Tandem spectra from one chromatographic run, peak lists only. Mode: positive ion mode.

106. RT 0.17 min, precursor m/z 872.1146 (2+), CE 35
m/z,intensity
153.2239,0.05
167.2051,0.05
173.4592,1.00
183.9361,0.05
187.7983,0.07
213.0876,0.06
263.9474,0.07
279.2102,0.06
298.3826,0.06
313.4727,0.07
396.6492,0.07
443.6953,0.07
743.9830,0.10
822.6823,0.07

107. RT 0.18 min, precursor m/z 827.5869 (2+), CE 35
m/z,intensity
136.6237,0.06
143.2883,0.06
148.7797,0.06
173.4594,1.00
192.8216,0.07
255.8494,0.06
375.8298,0.07
532.5541,0.08
670.2919,0.07
1082.4265,0.08
1088.5291,0.07
1285.4657,0.08
1486.4097,0.08
1640.8419,0.10

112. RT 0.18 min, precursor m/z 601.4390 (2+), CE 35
m/z,intensity
133.0854,0.25
143.4438,0.07
143.6850,0.07
158.8651,0.07
173.4601,1.00
174.3213,0.06
175.2408,0.07
177.1116,0.12
180.9898,0.08
196.0303,0.08
209.4264,0.09
258.4969,0.08
274.9747,0.09
356.1832,0.10
368.8449,0.07
396.7190,0.09
416.2576,0.13
461.4444,0.08
466.1180,0.08
603.4056,0.21
940.8723,0.10
956.7302,0.09

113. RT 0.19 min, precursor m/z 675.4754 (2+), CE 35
m/z,intensity
127.4532,0.05
133.0854,0.08
133.1514,0.05
149.8753,0.05
163.3770,0.06
164.5703,0.07
173.4618,1.00
174.8302,0.06
227.4907,0.06
258.4713,0.08
275.1207,0.06
291.6661,0.08
305.4425,0.06
421.7752,0.07
522.2905,0.08
573.1849,0.09
615.0038,0.07
878.6093,0.07

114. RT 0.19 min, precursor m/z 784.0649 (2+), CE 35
m/z,intensity
133.0856,0.19
167.6263,0.12
173.4564,1.00
173.4660,0.67
201.8898,0.13
223.6997,0.16
552.1794,0.17
636.2891,0.17
728.7036,0.16

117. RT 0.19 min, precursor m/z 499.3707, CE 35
m/z,intensity
85.9889,0.37
89.0594,1.00
105.0695,0.50
133.0853,0.64
137.9586,0.36
152.9606,0.35
164.9203,0.60
167.9372,0.40
290.8632,0.37

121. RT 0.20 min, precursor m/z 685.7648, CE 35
m/z,intensity
81.9950,0.37
89.0594,1.00
103.9378,0.33
114.9527,0.38
127.9135,0.34
133.0857,0.44
213.1542,0.40
269.7176,0.46
291.8102,0.39

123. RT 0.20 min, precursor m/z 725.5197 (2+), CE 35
m/z,intensity
125.2665,0.08
133.0856,0.39
141.6073,0.06
149.5451,0.08
152.6769,0.07
162.1747,0.10
170.1317,0.08
172.1711,0.09
173.4580,1.00
173.4672,0.17
177.1110,0.12
183.4356,0.09
221.1379,0.23
263.8621,0.08
423.5017,0.10
432.2235,0.10
727.0216,0.11
1170.8529,0.10
1231.2008,0.11
1329.3083,0.10

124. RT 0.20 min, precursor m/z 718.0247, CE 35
m/z,intensity
89.0600,1.00
89.0794,0.22
90.0633,0.24
106.0331,0.22
133.0864,0.91
177.1125,0.43
269.2752,0.24
300.2763,0.21
359.0541,0.23
404.4308,0.23
538.6038,0.23

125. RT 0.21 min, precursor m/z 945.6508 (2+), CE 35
m/z,intensity
173.4547,0.25
173.4637,1.00
227.9267,0.09
269.2610,0.09
272.9682,0.09
333.2018,0.10
338.9747,0.12
369.0318,0.10
611.0851,0.10
641.7077,0.10
651.9492,0.11
689.3387,0.10
1225.9382,0.13
1347.4863,0.11

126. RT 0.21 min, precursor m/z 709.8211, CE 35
m/z,intensity
89.0600,1.00
113.8857,0.27
124.9205,0.28
131.0707,0.30
133.0865,0.64
144.9831,0.27
211.8224,0.30
266.9792,0.28
374.2115,0.27
465.1254,0.31
480.6653,0.27
496.2727,0.85
536.2639,0.32
608.3971,0.41
664.4594,0.67

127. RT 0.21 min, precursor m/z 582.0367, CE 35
m/z,intensity
82.0774,0.48
88.1245,0.57
89.0594,0.91
92.9472,0.48
101.0231,0.50
133.0856,1.00
141.9184,0.53
349.0005,0.50
358.8362,0.61
503.6742,0.58

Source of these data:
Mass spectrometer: Obitrap ID-X Tribrid
Study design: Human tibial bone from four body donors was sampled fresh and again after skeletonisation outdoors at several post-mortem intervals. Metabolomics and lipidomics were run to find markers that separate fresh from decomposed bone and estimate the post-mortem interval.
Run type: pooled QC
Method: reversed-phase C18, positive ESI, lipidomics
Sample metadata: material: Bone
Data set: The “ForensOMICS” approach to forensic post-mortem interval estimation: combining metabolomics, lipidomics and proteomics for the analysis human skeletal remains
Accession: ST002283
